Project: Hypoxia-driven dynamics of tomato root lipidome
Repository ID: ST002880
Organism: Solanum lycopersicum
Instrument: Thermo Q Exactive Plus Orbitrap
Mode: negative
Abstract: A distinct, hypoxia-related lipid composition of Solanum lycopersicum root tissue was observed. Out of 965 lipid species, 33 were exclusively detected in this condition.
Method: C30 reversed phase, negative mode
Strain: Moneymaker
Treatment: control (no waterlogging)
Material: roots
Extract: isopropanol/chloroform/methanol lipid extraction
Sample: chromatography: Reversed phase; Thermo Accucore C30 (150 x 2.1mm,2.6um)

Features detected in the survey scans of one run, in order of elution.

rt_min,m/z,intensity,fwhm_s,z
0.59,144.9165,6.5e4,11,-
0.60,100.9245,2.8e5,4,-
0.60,112.9801,7.8e4,7,-
0.60,293.1758,7.5e4,18,1
0.63,113.0230,9.2e4,7,-
0.66,142.9278,3.9e5,3,-
0.66,131.9143,2.7e5,9,-
0.69,117.9272,5.2e5,24,-
0.69,142.9278,4.2e5,4,-
0.69,113.9248,3.8e5,6,-
0.69,100.9245,2.9e5,7,-
0.69,149.9356,2.6e5,34,-
0.69,117.9177,2.5e5,16,-
0.69,130.9277,1.2e5,14,-
0.69,144.9166,7.0e4,16,-
0.70,146.9374,7.7e4,10,-
0.77,113.0229,8.0e4,5,-
0.79,134.8936,3.8e5,2,-
0.79,149.9357,2.4e5,8,-
0.82,142.9278,4.8e5,7,-
0.82,131.9143,3.5e5,10,-
0.82,100.9245,3.3e5,7,-
0.82,171.9459,8.1e4,46,-
0.82,144.9174,6.5e4,2,-
0.83,113.9248,3.8e5,9,-
0.83,165.8934,2.9e5,3,-
0.83,135.8935,2.9e5,4,-
0.83,181.8884,2.3e5,3,-
0.83,137.8906,8.0e4,3,-
0.85,365.0183,1.6e5,6,-
0.85,197.9625,6.5e4,7,-
0.88,358.1298,5.5e5,11,-
0.88,327.1216,5.3e5,10,-
0.88,254.9056,5.2e5,6,-
0.88,157.0496,5.2e5,10,-
0.88,129.0544,5.2e5,13,-
0.88,108.9006,4.7e5,6,-
0.88,210.9823,4.5e5,6,-
0.88,449.1454,4.3e5,11,1
0.88,172.9404,4.2e5,8,-
0.88,296.8903,4.2e5,5,-
0.88,230.8996,4.1e5,5,-
0.88,152.8826,4.1e5,8,-
0.88,156.9800,4.0e5,19,-
0.88,322.8930,3.8e5,6,-
0.88,282.1136,3.8e5,10,-
0.88,268.0594,3.7e5,11,-
0.88,374.1245,3.6e5,11,-
0.88,513.1190,3.5e5,5,1
0.88,150.8857,3.4e5,6,-
0.88,120.9263,3.4e5,8,-
0.88,332.9220,3.3e5,6,-
0.88,250.0567,3.3e5,10,-
0.88,439.1164,3.3e5,6,-
0.88,385.1144,3.1e5,8,-
0.88,110.8975,3.1e5,6,-
0.88,358.0829,3.1e5,8,-
0.88,244.8766,3.0e5,6,-
0.88,403.1398,3.0e5,10,-
0.88,160.9145,3.0e5,6,-
0.88,355.1026,2.9e5,8,-
0.88,111.0073,2.9e5,8,-
0.88,242.0246,2.9e5,8,-
0.88,312.8644,2.7e5,6,-
0.88,469.1934,2.6e5,6,-
0.88,407.1563,2.5e5,10,-
0.88,623.2397,2.5e5,11,1
0.88,301.0718,2.5e5,11,-
0.88,129.9745,2.5e5,8,-
0.88,201.0762,2.4e5,13,-
0.88,227.0921,2.4e5,16,-
0.88,256.9027,2.2e5,6,-
0.88,431.1923,2.2e5,8,-
0.88,228.9933,2.2e5,11,-
0.88,186.9174,2.2e5,6,-
0.88,132.8666,2.1e5,10,-
0.88,119.9456,2.1e5,6,-
0.88,237.0249,2.1e5,8,-
0.88,295.0248,2.1e5,11,-
0.88,383.1480,2.1e5,8,-
0.88,393.1773,2.0e5,11,-
0.88,384.9354,2.0e5,8,-
0.88,348.0539,2.0e5,6,-
0.88,131.0337,1.9e5,14,-
0.88,447.1876,1.9e5,10,-
0.88,391.1615,1.9e5,10,-
0.88,669.2457,1.9e5,11,1
0.88,163.0238,1.9e5,14,-
0.88,196.0245,1.8e5,11,-
0.88,231.0870,1.8e5,13,-
0.88,246.8737,1.8e5,6,-
0.88,309.1193,1.7e5,10,-
0.88,390.8807,1.7e5,6,-
0.88,364.8779,1.7e5,7,-
0.88,521.1243,1.7e5,14,-
0.88,397.1270,1.5e5,6,-
0.88,117.0178,1.5e5,18,-
0.88,313.1423,1.5e5,5,-
0.88,137.0343,1.5e5,11,-
0.88,314.8616,1.4e5,7,-
0.88,127.0364,1.4e5,8,-
0.88,204.0508,1.4e5,8,-
0.88,400.9094,1.4e5,6,-
0.88,371.0985,1.3e5,6,-
0.88,318.0903,1.3e5,6,-
0.88,299.0903,1.3e5,10,-
0.88,365.0991,1.3e5,6,-
0.88,565.1925,1.2e5,10,-
0.88,437.1581,1.2e5,6,-
0.88,324.8905,1.2e5,6,-
0.88,421.1621,1.2e5,6,-
0.88,298.1084,1.2e5,6,-
0.88,333.1933,1.1e5,11,-
0.88,449.2037,1.1e5,10,-
0.88,152.9949,1.1e5,8,-
0.88,183.0654,1.1e5,14,-
0.88,134.8638,1.1e5,9,-
0.88,389.1455,1.1e5,8,-
0.88,441.1133,1.0e5,6,-
0.88,304.8326,1.0e5,7,-
0.88,360.2394,1.0e5,6,-
0.88,319.1318,1.0e5,10,-
0.88,357.1071,1.0e5,10,-
0.88,342.1342,9.8e4,6,-
0.88,165.0183,9.6e4,14,-
0.88,401.1090,9.5e4,6,-
0.88,348.8959,9.4e4,6,-
0.88,475.2183,9.4e4,8,-
0.88,213.0763,9.3e4,13,-
0.88,187.0604,9.3e4,13,-
0.88,377.1455,8.9e4,8,-
0.88,367.1161,8.5e4,6,-
0.88,211.0606,7.9e4,10,-
0.88,345.0746,7.5e4,6,-
0.88,375.1661,7.1e4,10,-
0.88,447.1504,7.0e4,13,-
0.88,183.8970,6.9e4,5,-
0.88,332.9920,6.6e4,11,-
0.88,155.0339,6.5e4,11,-
0.88,112.0027,6.2e4,13,-
0.91,261.1342,2.7e5,11,-
0.91,172.0242,2.3e5,11,-
0.91,186.1127,2.3e5,13,-
0.91,365.1371,2.0e5,11,-
0.91,312.0951,1.8e5,6,-
0.91,355.1121,1.7e5,8,-
0.91,112.9463,1.7e5,16,-
0.91,296.0824,1.4e5,11,-
0.91,280.9084,1.4e5,8,-
0.91,611.2557,1.3e5,13,-
0.91,461.1611,1.1e5,6,-
0.91,226.0119,1.1e5,6,-
0.91,371.1359,9.5e4,13,-
0.91,169.0496,8.9e4,10,-
0.91,336.0519,8.8e4,6,-
0.91,297.1110,8.6e4,6,-
0.91,270.8796,8.5e4,6,-
0.91,170.0230,8.3e4,8,-
0.91,345.1557,8.2e4,16,-
0.91,248.0927,8.0e4,6,-
0.91,323.1350,7.7e4,8,-
0.91,385.1501,7.0e4,11,-
0.91,369.1324,6.7e4,6,-
0.91,317.1148,6.3e4,10,-
0.96,410.0752,3.1e5,13,-
0.96,113.0239,1.9e5,11,-
0.96,235.0609,1.4e5,11,-
0.96,197.0449,1.2e5,13,-
0.96,218.0302,1.1e5,11,-
0.96,200.1286,1.1e5,11,-
0.96,435.1873,8.4e4,8,-
0.99,228.1602,5.6e5,8,-
0.99,151.0390,5.0e5,11,-
0.99,159.0652,4.8e5,14,-
0.99,217.1077,4.1e5,8,-
0.99,147.0651,3.7e5,13,-
0.99,167.0340,3.5e5,13,-
0.99,278.0882,3.0e5,13,-
0.99,177.0185,2.7e5,8,-
0.99,243.1236,2.5e5,8,-
0.99,215.0920,2.3e5,15,-
0.99,197.0812,2.2e5,15,-
0.99,214.1443,2.1e5,13,-
0.99,189.0761,2.0e5,11,-
0.99,227.0710,1.9e5,10,-
0.99,203.0919,1.7e5,13,-
0.99,379.1253,1.6e5,11,-
0.99,130.9429,1.6e5,8,-
0.99,229.1078,1.5e5,8,-
0.99,318.0618,1.5e5,8,-
0.99,239.1053,1.4e5,8,-
0.99,237.0765,1.4e5,13,-
0.99,193.0499,1.3e5,10,-
0.99,154.0135,1.3e5,14,-
0.99,285.1707,1.2e5,18,-
0.99,208.0069,1.1e5,10,-
0.99,241.1080,1.1e5,11,-
0.99,232.0823,1.1e5,8,-
0.99,249.1342,1.1e5,6,-
0.99,257.0818,1.0e5,8,-
0.99,162.0187,1.0e5,8,-
0.99,249.0614,9.6e4,11,-
0.99,245.1028,9.4e4,10,-
0.99,315.1452,9.2e4,14,-
0.99,143.0338,8.9e4,16,-
0.99,283.1178,8.3e4,11,-
0.99,209.0450,8.2e4,13,-
0.99,164.0343,8.2e4,13,-
0.99,199.0605,7.8e4,10,-
0.99,265.1195,7.7e4,10,-
0.99,255.0665,7.3e4,8,-
0.99,415.1975,7.3e4,10,-
0.99,153.0546,7.2e4,6,-
0.99,115.0387,6.9e4,20,-
0.99,288.9875,6.8e4,10,-
0.99,329.0864,6.6e4,11,-
0.99,253.1081,6.5e4,10,-
0.99,275.1502,6.3e4,11,-
1.01,189.1125,5.3e5,8,-
1.01,199.0969,4.0e5,10,-
1.01,175.0967,3.9e5,6,-
1.01,269.1396,3.8e5,8,-
1.01,347.0596,3.7e5,10,-
1.01,169.0861,3.6e5,8,-
1.01,171.0653,3.6e5,10,-
1.01,307.1551,3.4e5,8,-
1.01,209.0814,3.4e5,8,-
1.01,239.0923,3.4e5,8,-
1.01,204.0660,3.1e5,8,-
1.01,177.0548,3.0e5,10,-
1.01,213.1127,2.7e5,10,-
1.01,287.1502,2.6e5,10,-
1.01,257.1031,2.5e5,6,-
1.01,195.0656,2.5e5,8,-
1.01,225.1129,2.4e5,10,-
1.01,117.0543,2.4e5,10,-
1.01,183.1018,2.2e5,6,-
1.01,497.2242,2.1e5,8,-
1.01,231.1599,2.1e5,13,-
1.01,161.0809,1.9e5,8,-
1.01,479.2136,1.8e5,13,-
1.01,238.0719,1.8e5,10,-
1.01,168.0293,1.8e5,8,-
1.01,179.0341,1.8e5,8,-
1.01,341.1970,1.7e5,8,-
1.01,165.0547,1.7e5,10,-
1.01,157.0859,1.7e5,8,-
1.01,172.0395,1.6e5,6,-
1.01,357.1921,1.6e5,8,-
1.01,231.1234,1.6e5,10,-
1.01,283.1090,1.5e5,6,-
1.01,163.0391,1.5e5,11,-
1.01,283.1551,1.5e5,16,-
1.01,301.1294,1.4e5,14,-
1.01,323.1864,1.4e5,8,-
1.01,285.1344,1.4e5,11,-
1.01,143.0702,1.4e5,14,-
1.01,181.0861,1.3e5,10,-
1.01,135.0439,1.3e5,6,-
1.01,313.1656,1.3e5,15,-
1.01,271.1553,1.3e5,10,-
1.01,267.0875,1.2e5,10,-
1.01,493.2292,1.2e5,10,-
1.01,273.1345,1.2e5,10,-
1.01,155.0703,1.2e5,10,-
1.01,271.1183,1.1e5,8,-
1.01,363.1664,1.1e5,11,-
1.01,341.1606,1.1e5,11,-
1.01,259.1187,1.1e5,11,-
1.01,247.1186,1.1e5,8,-
1.01,327.1814,1.0e5,8,-
1.01,219.1234,1.0e5,8,-
1.01,103.0386,1.0e5,24,-
1.01,583.2608,9.8e4,11,-
1.01,317.1604,8.8e4,11,-
1.01,122.0234,8.8e4,8,-
1.01,267.1239,8.3e4,10,-
1.01,281.1394,8.3e4,10,-
1.01,291.1450,8.1e4,13,-
1.01,179.0705,8.0e4,8,-
1.01,223.0608,7.9e4,8,-
1.01,299.1863,7.8e4,10,-
1.01,136.0392,7.4e4,6,-
1.01,222.0768,7.2e4,6,-
1.01,197.1176,7.1e4,8,-
1.01,321.1709,7.1e4,8,-
1.01,289.1295,6.9e4,6,-
1.01,303.1814,6.9e4,8,-
1.01,625.2713,6.4e4,8,-
1.01,305.1605,6.3e4,8,-
1.01,248.0394,6.2e4,6,-
1.04,219.1750,4.9e5,8,-
1.04,325.2021,4.6e5,14,1
1.04,241.1443,3.6e5,15,-
1.04,227.1285,3.4e5,11,-
1.04,229.1442,2.7e5,15,-
1.04,235.1701,2.3e5,13,-
1.04,257.1394,1.9e5,10,-
1.04,199.1333,1.7e5,13,-
1.04,225.0555,1.6e5,6,-
1.04,303.1451,1.5e5,11,-
1.04,245.1393,1.4e5,10,-
1.04,297.1706,1.4e5,13,-
1.04,141.0908,1.3e5,15,-
1.04,207.0657,1.3e5,11,-
1.04,287.0022,1.3e5,8,-
1.04,217.1440,1.3e5,10,-
1.04,311.1866,1.0e5,13,-
1.04,311.1503,9.0e4,8,-
1.04,318.0422,8.2e4,8,-
1.04,259.1550,8.0e4,10,-
1.07,483.2452,5.0e5,8,-
1.07,251.0173,4.4e5,8,-
1.07,152.0342,2.6e5,8,-
1.07,280.0615,2.5e5,8,-
1.07,185.1175,1.6e5,10,-
1.07,316.0256,1.6e5,6,-
1.07,291.0700,1.2e5,6,-
1.07,269.1759,9.2e4,15,-
1.07,115.0751,9.0e4,15,-
1.09,239.0712,2.8e5,8,-
1.09,299.1500,1.7e5,15,-
1.09,166.0500,1.1e5,16,-
1.09,209.1541,8.4e4,15,-
1.12,267.1602,4.6e5,13,1
1.12,193.0862,3.5e5,11,-
1.12,393.1016,1.7e5,6,-
1.12,423.1635,1.7e5,8,-
1.12,255.1601,1.7e5,18,-
1.12,421.2081,1.5e5,6,-
1.15,438.0986,5.0e5,13,1
1.15,681.2975,5.0e5,10,1
1.15,453.1587,4.9e5,11,1
1.15,295.1549,3.5e5,15,-
1.15,901.4472,3.4e5,5,1
1.15,265.1287,3.4e5,10,-
1.15,223.1335,3.0e5,8,-
1.15,575.3253,2.9e5,5,-
1.15,257.1756,2.8e5,6,-
1.15,571.2547,2.8e5,8,1
1.15,243.1600,2.6e5,11,-
1.15,325.1658,2.5e5,13,-
1.15,251.1322,2.5e5,10,-
1.15,329.1523,2.5e5,10,-
1.15,392.0933,2.4e5,8,-
1.15,435.2234,2.2e5,6,-
1.15,343.2126,2.1e5,13,-
1.15,207.1384,2.0e5,6,-
1.15,457.2231,1.7e5,8,-
1.15,318.1920,1.6e5,8,-
1.15,285.2069,1.3e5,8,-
1.15,331.1764,1.2e5,16,-
1.15,279.1602,1.2e5,13,-
1.15,283.1916,1.2e5,11,-
1.15,283.2027,1.0e5,11,-
1.15,355.1762,1.0e5,15,-
1.15,245.1757,1.0e5,13,-
1.15,329.1607,1.0e5,19,-
1.15,360.2760,9.6e4,6,-
1.15,353.1969,9.3e4,6,-
1.15,307.1916,9.2e4,15,-
1.15,211.1333,8.0e4,15,-
1.15,180.0656,7.0e4,10,-
1.15,213.1490,7.0e4,10,-
1.15,287.2228,6.9e4,11,-
1.15,356.1710,6.7e4,10,-
1.17,333.1355,4.4e5,6,-
1.17,251.1650,3.9e5,11,1
1.17,201.1489,2.8e5,10,-
1.17,194.0814,2.3e5,10,-
1.17,195.1383,2.1e5,8,-
1.17,271.1913,1.8e5,6,-
1.17,349.1091,1.7e5,6,-
1.17,215.1646,1.5e5,20,-
1.17,266.0105,1.5e5,5,-
1.17,571.3676,1.3e5,6,-
1.17,355.2127,1.2e5,19,-
1.17,395.1053,1.1e5,5,-
1.17,384.0471,1.1e5,8,-
1.17,576.3627,1.0e5,6,-
1.17,412.0754,1.0e5,11,-
1.17,569.2588,9.7e4,5,-
1.17,420.0375,9.4e4,10,-
1.17,249.1493,8.8e4,11,-
1.17,281.1756,8.5e4,13,-
1.17,225.1491,8.0e4,16,-
1.17,109.9661,7.4e4,10,-
1.17,511.0953,6.5e4,11,-
1.17,291.1605,6.5e4,11,-
1.20,201.8013,4.6e5,6,-
1.20,255.8221,4.2e5,8,-
1.20,319.8170,3.7e5,8,-
1.20,122.8969,3.6e5,8,-
1.20,321.8138,2.9e5,8,-
1.20,153.8675,2.8e5,8,-
1.20,193.8147,2.2e5,6,-
1.20,242.0820,2.1e5,10,-
1.20,454.0173,2.1e5,6,-
1.20,429.9829,2.1e5,6,-
1.20,418.0408,1.9e5,8,-
